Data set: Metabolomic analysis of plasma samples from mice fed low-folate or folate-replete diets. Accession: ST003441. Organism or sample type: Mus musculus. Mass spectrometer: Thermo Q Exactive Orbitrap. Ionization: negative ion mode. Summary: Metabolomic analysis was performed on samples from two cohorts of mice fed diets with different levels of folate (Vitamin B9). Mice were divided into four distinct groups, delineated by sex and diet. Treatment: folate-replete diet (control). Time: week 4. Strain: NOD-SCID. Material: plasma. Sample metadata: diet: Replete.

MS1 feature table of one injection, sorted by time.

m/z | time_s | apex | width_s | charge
89.025 | 16 | 2.4e5 | 18 | -
105.936 | 19 | 1.9e5 | 21 | -
89.025 | 30 | 2.1e5 | 7 | -
125.900 | 33 | 6.2e4 | 9 | -
105.936 | 34 | 2.1e5 | 15 | -
89.025 | 37 | 2.3e5 | 16 | -
125.900 | 41 | 6.2e4 | 6 | -
117.929 | 41 | 4.1e4 | 80 | -
125.900 | 48 | 8.5e4 | 12 | -
116.929 | 50 | 3.6e5 | 88 | -
139.007 | 53 | 4.2e5 | 52 | -
105.936 | 53 | 2.4e5 | 24 | -
123.902 | 53 | 2.1e5 | 57 | -
205.868 | 64 | 5.0e4 | 72 | -
370.870 | 69 | 3.3e4 | 45 | -
105.936 | 72 | 2.5e5 | 15 | -
194.869 | 77 | 2.1e5 | 81 | -
196.867 | 77 | 1.8e5 | 79 | -
214.833 | 77 | 1.4e5 | 81 | 1
292.892 | 77 | 8.2e4 | 78 | -
105.936 | 78 | 2.3e5 | 5 | -
139.007 | 81 | 4.5e5 | 22 | -
474.843 | 81 | 8.7e4 | 45 | -
414.877 | 81 | 6.0e4 | 49 | 1
397.866 | 81 | 3.8e4 | 77 | -
123.902 | 82 | 2.5e5 | 27 | -
205.833 | 82 | 1.0e5 | 49 | -
310.903 | 82 | 6.3e4 | 47 | -
343.064 | 82 | 4.8e4 | 84 | -
207.831 | 82 | 4.1e4 | 44 | -
79.957 | 84 | 4.9e4 | 58 | -
198.865 | 87 | 4.5e4 | 73 | -
169.834 | 88 | 7.2e4 | 5 | -
360.006 | 89 | 7.2e4 | 7 | -
167.837 | 89 | 5.4e4 | 5 | -
94.982 | 89 | 4.9e4 | 4 | -
298.083 | 90 | 3.9e5 | 14 | 2
667.079 | 90 | 2.4e5 | 7 | 1
315.073 | 90 | 2.2e5 | 9 | 2
314.074 | 90 | 2.2e5 | 8 | -
298.092 | 90 | 1.7e5 | 7 | -
298.102 | 90 | 1.5e5 | 9 | -
369.010 | 90 | 1.5e5 | 9 | 2
299.100 | 90 | 1.3e5 | 7 | -
79.957 | 90 | 1.1e5 | 14 | -
290.077 | 90 | 1.1e5 | 8 | -
479.321 | 90 | 1.0e5 | 8 | -
316.072 | 90 | 8.1e4 | 7 | -
143.916 | 90 | 7.9e4 | 89 | -
923.511 | 90 | 6.1e4 | 5 | -
332.054 | 90 | 5.9e4 | 6 | -
559.219 | 90 | 5.3e4 | 6 | -
669.076 | 92 | 4.6e5 | 7 | 1
98.398 | 92 | 4.1e5 | 22 | -
745.508 | 92 | 3.8e5 | 15 | -
279.735 | 92 | 3.7e5 | 14 | -
277.720 | 92 | 3.5e5 | 10 | -
462.257 | 92 | 2.3e5 | 7 | 2
909.555 | 92 | 2.3e5 | 22 | -
461.250 | 92 | 2.3e5 | 8 | 2
266.226 | 92 | 1.9e5 | 10 | -
673.072 | 92 | 1.8e5 | 7 | 1
289.078 | 92 | 1.7e5 | 11 | -
771.524 | 92 | 1.7e5 | 9 | 1
901.369 | 92 | 1.6e5 | 8 | -
911.568 | 92 | 1.2e5 | 8 | -
91.065 | 92 | 1.1e5 | 7 | -
280.743 | 92 | 1.1e5 | 8 | -
588.469 | 92 | 1.0e5 | 8 | -
95.283 | 92 | 6.5e4 | 8 | -
473.752 | 92 | 5.7e4 | 5 | -
280.615 | 92 | 5.0e4 | 5 | -
358.008 | 92 | 3.9e4 | 6 | -
434.310 | 93 | 4.4e5 | 13 | 1
561.491 | 93 | 4.0e5 | 16 | 1
456.275 | 93 | 3.3e5 | 8 | -
473.283 | 93 | 3.2e5 | 8 | -
833.523 | 93 | 2.9e5 | 23 | -
590.448 | 93 | 2.7e5 | 13 | -
574.455 | 93 | 2.5e5 | 13 | -
881.524 | 93 | 2.3e5 | 9 | 1
98.510 | 93 | 2.1e5 | 23 | -
616.465 | 93 | 1.9e5 | 9 | -
769.508 | 93 | 1.5e5 | 8 | -
506.272 | 93 | 1.4e5 | 7 | -
406.279 | 93 | 1.4e5 | 6 | -
264.711 | 93 | 1.4e5 | 8 | -
668.284 | 93 | 1.2e5 | 7 | -
736.523 | 93 | 1.2e5 | 8 | 1
96.398 | 93 | 1.1e5 | 7 | -
93.732 | 93 | 1.0e5 | 5 | -
871.542 | 93 | 1.0e5 | 8 | -
507.370 | 93 | 9.9e4 | 6 | -
162.983 | 93 | 9.6e4 | 7 | -
221.801 | 93 | 8.9e4 | 8 | -
835.534 | 93 | 8.0e4 | 7 | -
105.043 | 93 | 7.3e4 | 8 | -
287.231 | 94 | 3.7e5 | 12 | 2
861.556 | 94 | 3.4e5 | 17 | -
618.481 | 94 | 3.3e5 | 17 | -
288.239 | 94 | 3.2e5 | 21 | -
529.427 | 94 | 2.9e5 | 16 | 1
529.217 | 94 | 2.4e5 | 9 | 1
503.412 | 94 | 2.4e5 | 9 | -
531.443 | 94 | 2.1e5 | 10 | -
604.464 | 94 | 2.1e5 | 10 | 1
300.291 | 94 | 1.5e5 | 7 | -
136.863 | 94 | 1.5e5 | 9 | -
298.276 | 94 | 1.3e5 | 6 | -
72.703 | 94 | 1.2e5 | 7 | -
516.289 | 94 | 1.2e5 | 6 | -
500.301 | 94 | 8.7e4 | 5 | -
286.223 | 95 | 3.5e5 | 22 | -
533.458 | 95 | 3.2e5 | 8 | -
577.485 | 95 | 3.0e5 | 16 | 1
738.511 | 95 | 2.9e5 | 17 | 1
284.296 | 95 | 2.1e5 | 5 | -
477.396 | 95 | 2.0e5 | 8 | -
627.503 | 95 | 1.9e5 | 12 | 1
697.295 | 95 | 1.8e5 | 6 | -
653.305 | 95 | 1.7e5 | 9 | -
365.343 | 95 | 1.7e5 | 8 | -
296.260 | 95 | 1.5e5 | 7 | -
300.255 | 95 | 1.3e5 | 6 | -
505.427 | 95 | 1.3e5 | 8 | -
285.215 | 95 | 1.2e5 | 6 | -
553.427 | 95 | 9.1e4 | 6 | -
106.041 | 95 | 8.0e4 | 8 | -
339.201 | 96 | 3.9e5 | 15 | -
337.312 | 96 | 3.8e5 | 14 | -
575.471 | 96 | 3.7e5 | 16 | 1
264.210 | 96 | 3.5e5 | 9 | -
254.250 | 96 | 3.3e5 | 21 | -
890.561 | 96 | 3.2e5 | 12 | -
281.133 | 96 | 3.0e5 | 9 | -
421.227 | 96 | 2.9e5 | 12 | -
475.380 | 96 | 2.4e5 | 22 | 1
326.271 | 96 | 2.2e5 | 6 | -
860.544 | 96 | 2.2e5 | 10 | -
788.526 | 96 | 2.1e5 | 7 | 1
593.481 | 96 | 1.4e5 | 8 | -
573.454 | 97 | 3.5e5 | 12 | -
746.516 | 97 | 3.2e5 | 20 | -
96.287 | 97 | 3.0e5 | 16 | -
93.621 | 97 | 3.0e5 | 16 | -
91.065 | 97 | 2.7e5 | 9 | -
764.528 | 97 | 2.5e5 | 21 | -
333.280 | 97 | 2.3e5 | 5 | -
309.174 | 97 | 2.2e5 | 15 | -
356.268 | 97 | 2.1e5 | 11 | -
722.489 | 97 | 1.5e5 | 8 | -
714.512 | 97 | 1.4e5 | 9 | -
274.223 | 97 | 1.2e5 | 7 | -
238.194 | 97 | 1.2e5 | 7 | -
532.446 | 97 | 1.1e5 | 8 | -
96.286 | 97 | 1.1e5 | 9 | -
580.369 | 97 | 7.9e4 | 7 | -
250.195 | 98 | 4.2e5 | 13 | -
774.547 | 98 | 3.1e5 | 21 | -
773.539 | 98 | 3.1e5 | 15 | -
873.610 | 98 | 3.0e5 | 21 | -
357.281 | 98 | 2.7e5 | 15 | -
339.328 | 98 | 2.4e5 | 10 | -
250.696 | 98 | 2.4e5 | 10 | -
832.576 | 98 | 2.4e5 | 15 | -
695.470 | 98 | 2.2e5 | 7 | -
671.468 | 100 | 4.1e5 | 22 | -
388.156 | 100 | 3.8e5 | 14 | -
499.380 | 100 | 3.0e5 | 16 | -
281.375 | 100 | 3.0e5 | 16 | -
742.542 | 100 | 2.9e5 | 20 | -
849.608 | 100 | 2.4e5 | 36 | -
764.568 | 100 | 2.3e5 | 26 | -
790.542 | 100 | 1.9e5 | 10 | -
792.545 | 100 | 1.9e5 | 15 | -
98.396 | 100 | 1.7e5 | 29 | -
93.619 | 100 | 1.5e5 | 11 | -
527.411 | 100 | 1.3e5 | 10 | -
700.502 | 100 | 1.3e5 | 8 | -
766.544 | 101 | 4.6e5 | 14 | -
70.314 | 101 | 2.9e5 | 16 | -
519.406 | 101 | 2.8e5 | 20 | -
864.545 | 101 | 2.6e5 | 14 | -
836.550 | 101 | 2.4e5 | 6 | -
448.352 | 101 | 2.2e5 | 10 | -
725.514 | 101 | 2.1e5 | 18 | -
721.483 | 101 | 1.9e5 | 14 | -
719.469 | 101 | 1.6e5 | 13 | -
127.897 | 101 | 1.5e5 | 38 | -
279.113 | 102 | 4.2e5 | 11 | -
756.560 | 102 | 4.0e5 | 21 | 1
471.349 | 102 | 2.8e5 | 17 | -
390.241 | 102 | 2.4e5 | 16 | -
509.289 | 102 | 2.4e5 | 15 | -
517.390 | 102 | 2.1e5 | 17 | -
94.068 | 102 | 2.1e5 | 10 | -
325.217 | 102 | 2.0e5 | 10 | -
312.300 | 102 | 2.0e5 | 7 | -
723.497 | 102 | 2.0e5 | 16 | -
93.732 | 102 | 1.5e5 | 11 | -
91.178 | 102 | 1.2e5 | 11 | -
205.160 | 103 | 4.7e5 | 11 | -
265.218 | 103 | 4.4e5 | 17 | -
236.178 | 103 | 3.8e5 | 16 | -
446.337 | 103 | 3.7e5 | 10 | -
698.491 | 103 | 3.7e5 | 20 | -
125.900 | 103 | 3.1e5 | 9 | -
222.665 | 103 | 3.0e5 | 10 | -
321.244 | 103 | 2.9e5 | 13 | -
210.163 | 103 | 2.4e5 | 15 | -
750.550 | 103 | 2.2e5 | 18 | -
208.147 | 103 | 2.0e5 | 15 | -
491.375 | 103 | 1.8e5 | 7 | -
297.281 | 104 | 4.4e5 | 17 | -
449.365 | 104 | 4.4e5 | 18 | -
447.135 | 104 | 4.3e5 | 15 | -
196.985 | 104 | 3.9e5 | 7 | -
421.333 | 104 | 3.5e5 | 9 | -
419.257 | 104 | 3.0e5 | 26 | -
329.192 | 104 | 2.8e5 | 25 | -
264.161 | 104 | 2.4e5 | 16 | -
465.359 | 104 | 2.0e5 | 14 | -
415.286 | 104 | 1.9e5 | 15 | -
474.368 | 104 | 1.8e5 | 20 | -
293.249 | 104 | 1.7e5 | 15 | -
699.499 | 105 | 3.8e5 | 22 | -
231.168 | 105 | 3.8e5 | 16 | -
515.306 | 105 | 2.5e5 | 11 | -
71.013 | 105 | 2.1e5 | 7 | -
767.548 | 105 | 2.0e5 | 18 | -
94.180 | 105 | 1.0e5 | 15 | -
224.179 | 106 | 3.9e5 | 16 | -
279.358 | 106 | 3.6e5 | 17 | -
239.060 | 106 | 3.5e5 | 17 | -
507.253 | 106 | 3.1e5 | 20 | -
417.338 | 106 | 3.0e5 | 9 | -
603.464 | 106 | 2.2e5 | 14 | -
94.068 | 106 | 1.7e5 | 11 | -
740.525 | 106 | 1.7e5 | 21 | -
578.380 | 108 | 4.5e5 | 17 | -
223.029 | 108 | 3.9e5 | 16 | -
361.239 | 108 | 3.2e5 | 9 | -
461.328 | 108 | 3.2e5 | 16 | -
196.147 | 108 | 3.1e5 | 15 | -
393.302 | 108 | 3.0e5 | 11 | -
363.255 | 108 | 2.9e5 | 13 | -
263.165 | 108 | 2.3e5 | 10 | -
257.213 | 108 | 2.1e5 | 8 | -
207.140 | 108 | 1.9e5 | 9 | -
417.302 | 109 | 4.5e5 | 14 | -
235.171 | 109 | 3.9e5 | 23 | -
550.315 | 109 | 3.7e5 | 22 | -
508.259 | 109 | 3.0e5 | 18 | -
501.301 | 109 | 2.8e5 | 10 | -
420.243 | 109 | 2.7e5 | 13 | -
436.284 | 109 | 2.0e5 | 11 | -
598.374 | 109 | 1.9e5 | 15 | -
235.134 | 109 | 1.8e5 | 11 | -
278.728 | 109 | 1.5e5 | 10 | -
78.957 | 109 | 1.4e5 | 22 | -
211.171 | 110 | 3.9e5 | 10 | -
377.201 | 110 | 3.5e5 | 9 | -
446.259 | 110 | 3.4e5 | 14 | -
610.376 | 110 | 3.4e5 | 16 | -
407.281 | 110 | 2.6e5 | 8 | -
319.229 | 110 | 2.4e5 | 11 | -
780.560 | 110 | 2.1e5 | 26 | -
243.197 | 111 | 4.7e5 | 10 | -
223.134 | 111 | 4.4e5 | 14 | -
608.358 | 111 | 4.3e5 | 23 | -
469.366 | 111 | 3.4e5 | 14 | -
90.954 | 111 | 3.0e5 | 9 | -
209.119 | 111 | 3.0e5 | 10 | -
305.049 | 111 | 2.9e5 | 6 | -
490.295 | 111 | 2.6e5 | 16 | -
315.254 | 111 | 2.0e5 | 11 | -
433.333 | 111 | 2.0e5 | 13 | -
954.588 | 111 | 1.8e5 | 16 | -
464.347 | 111 | 1.6e5 | 13 | -
252.161 | 112 | 4.6e5 | 9 | -
602.311 | 112 | 4.3e5 | 22 | 1
520.342 | 112 | 4.3e5 | 20 | -
484.259 | 112 | 3.8e5 | 22 | -
251.129 | 112 | 3.2e5 | 8 | -
269.140 | 112 | 3.1e5 | 9 | -
952.576 | 112 | 2.9e5 | 16 | 1
163.113 | 112 | 2.7e5 | 33 | -
365.271 | 112 | 2.6e5 | 13 | -
431.220 | 112 | 2.3e5 | 22 | -
599.321 | 112 | 2.1e5 | 7 | -
932.603 | 112 | 2.1e5 | 15 | -
492.250 | 112 | 2.1e5 | 9 | -
78.959 | 112 | 1.4e5 | 23 | -
574.317 | 112 | 1.4e5 | 14 | -
578.311 | 113 | 4.3e5 | 21 | -
226.145 | 113 | 4.1e5 | 8 | -
930.587 | 113 | 3.0e5 | 14 | -
270.172 | 113 | 3.0e5 | 6 | -
929.576 | 113 | 2.3e5 | 11 | -
503.301 | 113 | 2.3e5 | 21 | -
504.309 | 113 | 2.2e5 | 14 | -
423.253 | 113 | 2.1e5 | 15 | -
554.348 | 113 | 1.9e5 | 11 | -
942.591 | 113 | 1.6e5 | 16 | -
474.262 | 113 | 1.2e5 | 16 | -
96.968 | 113 | 1.1e5 | 11 | -
544.341 | 113 | 1.1e5 | 9 | -
904.574 | 114 | 2.8e5 | 18 | -
449.328 | 114 | 2.6e5 | 14 | -
327.254 | 114 | 2.5e5 | 11 | -
956.606 | 114 | 2.3e5 | 10 | -
240.161 | 114 | 1.7e5 | 8 | -
227.166 | 114 | 1.5e5 | 14 | -
228.161 | 114 | 1.1e5 | 6 | -
792.545 | 114 | 1.1e5 | 8 | -
211.134 | 116 | 3.8e5 | 11 | -
519.329 | 116 | 3.7e5 | 23 | -
125.900 | 116 | 3.4e5 | 16 | -
492.310 | 116 | 3.1e5 | 22 | -
149.097 | 116 | 1.9e5 | 10 | -
149.010 | 116 | 1.7e5 | 9 | -
149.134 | 116 | 1.5e5 | 6 | -
180.019 | 117 | 4.5e5 | 22 | -
337.239 | 117 | 3.4e5 | 13 | -
335.223 | 117 | 3.0e5 | 13 | -
226.182 | 117 | 2.1e5 | 21 | -
168.116 | 117 | 1.5e5 | 9 | -
201.150 | 117 | 1.4e5 | 13 | -
832.577 | 117 | 1.2e5 | 16 | -
407.221 | 118 | 3.7e5 | 17 | -
339.689 | 118 | 3.5e5 | 14 | -
479.299 | 118 | 3.2e5 | 18 | -
411.242 | 118 | 3.2e5 | 22 | -
183.103 | 118 | 3.0e5 | 7 | -
325.239 | 118 | 3.0e5 | 10 | 1
121.102 | 118 | 3.0e5 | 7 | -
357.175 | 118 | 2.0e5 | 8 | -
365.140 | 118 | 1.8e5 | 12 | -
181.124 | 118 | 1.2e5 | 17 | -
91.065 | 118 | 1.2e5 | 6 | -
168.082 | 118 | 1.0e5 | 18 | -
389.271 | 119 | 3.6e5 | 24 | 1
928.574 | 119 | 3.3e5 | 20 | -
162.116 | 119 | 3.0e5 | 7 | -
224.130 | 119 | 2.9e5 | 9 | -
540.331 | 119 | 2.7e5 | 17 | -
333.208 | 119 | 2.2e5 | 13 | -
177.092 | 119 | 2.2e5 | 7 | -
579.315 | 119 | 1.8e5 | 16 | -
455.220 | 119 | 1.7e5 | 14 | -
323.223 | 119 | 1.7e5 | 17 | -
568.329 | 119 | 1.5e5 | 18 | -
94.180 | 119 | 8.5e4 | 13 | -
700.504 | 119 | 8.1e4 | 21 | -
166.051 | 119 | 6.9e4 | 8 | -
187.089 | 120 | 4.0e5 | 13 | -
528.295 | 120 | 2.3e5 | 16 | -
256.192 | 120 | 2.2e5 | 7 | -
556.292 | 120 | 2.1e5 | 12 | -
542.309 | 120 | 1.8e5 | 16 | -
321.208 | 120 | 1.6e5 | 12 | -
323.162 | 120 | 1.6e5 | 8 | -
355.250 | 120 | 1.5e5 | 14 | -
231.161 | 120 | 1.2e5 | 17 | -
568.364 | 120 | 1.1e5 | 15 | -
661.390 | 120 | 9.0e4 | 17 | -
329.234 | 120 | 8.1e4 | 6 | -
91.178 | 120 | 7.4e4 | 9 | -
203.129 | 121 | 2.8e5 | 6 | -
156.116 | 121 | 2.2e5 | 8 | -
147.118 | 121 | 1.8e5 | 7 | -
343.192 | 121 | 1.1e5 | 9 | -
235.122 | 121 | 1.0e5 | 7 | -
161.108 | 121 | 6.2e4 | 10 | -
512.268 | 123 | 3.0e5 | 15 | 1
281.268 | 123 | 2.1e5 | 9 | -
384.186 | 123 | 2.1e5 | 9 | -
381.205 | 123 | 1.7e5 | 17 | -
299.224 | 123 | 1.4e5 | 10 | -
341.234 | 123 | 1.1e5 | 8 | -
236.106 | 123 | 9.8e4 | 120 | -
127.113 | 123 | 9.8e4 | 7 | -
425.232 | 124 | 2.5e5 | 15 | -
187.098 | 124 | 2.5e5 | 6 | -
321.193 | 124 | 2.5e5 | 8 | -
363.219 | 124 | 1.7e5 | 12 | -
794.560 | 124 | 1.4e5 | 15 | -
725.515 | 124 | 1.1e5 | 22 | -
874.618 | 124 | 7.4e4 | 13 | -
213.093 | 125 | 4.7e5 | 7 | -
154.100 | 125 | 3.5e5 | 10 | -
225.150 | 125 | 2.6e5 | 6 | -
239.141 | 125 | 1.7e5 | 401 | -
379.141 | 125 | 1.5e5 | 16 | -
160.066 | 125 | 1.2e5 | 10 | -
331.160 | 125 | 1.0e5 | 7 | -
129.056 | 125 | 1.0e5 | 9 | -
741.447 | 125 | 9.8e4 | 15 | -
542.347 | 125 | 8.6e4 | 12 | -
145.124 | 125 | 8.2e4 | 6 | -
